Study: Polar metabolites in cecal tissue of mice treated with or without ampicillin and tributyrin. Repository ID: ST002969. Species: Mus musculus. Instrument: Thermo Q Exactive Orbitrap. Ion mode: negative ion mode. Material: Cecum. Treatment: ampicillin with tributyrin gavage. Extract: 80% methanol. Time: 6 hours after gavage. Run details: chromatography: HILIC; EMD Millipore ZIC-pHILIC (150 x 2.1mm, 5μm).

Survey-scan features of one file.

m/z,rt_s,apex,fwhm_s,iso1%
72.993,685,2.6e5,27,-
349.125,685,9.2e4,21,-
185.093,685,5.9e4,40,-
217.083,687,1.5e5,19,-
381.121,687,1.3e5,13,13
142.999,689,4.9e5,48,-
320.062,689,3.0e5,17,15
176.056,689,2.0e5,21,-
144.067,689,6.6e4,59,-
473.118,690,1.4e5,15,21
302.052,691,2.9e5,17,14
196.023,691,8.1e4,15,-
793.402,693,6.1e4,21,41
100.004,695,8.5e4,270,-
204.124,695,6.7e4,11,-
101.025,697,5.7e5,191,-
131.010,697,1.1e5,15,-
59.014,699,5.3e5,25,-
225.062,699,2.5e5,33,9
143.035,699,2.5e5,19,7
366.109,699,2.3e5,17,-
91.029,699,1.8e5,54,-
187.109,699,1.1e5,17,-
175.025,699,8.6e4,23,-
135.031,699,6.0e4,29,-
132.067,699,5.9e4,17,-
159.077,701,9.8e4,13,-
201.113,701,5.7e4,21,-
187.072,703,1.5e5,21,-
128.960,703,1.4e5,102,-
159.979,703,1.3e5,25,-
123.902,703,1.2e5,131,-
278.124,703,1.1e5,23,-
242.052,703,6.0e4,17,-
126.031,705,1.9e5,63,-
114.989,705,1.0e5,25,-
142.051,705,9.5e4,35,-
114.020,705,7.3e4,38,16
308.116,705,6.9e4,12,-
174.956,706,4.1e5,21,-
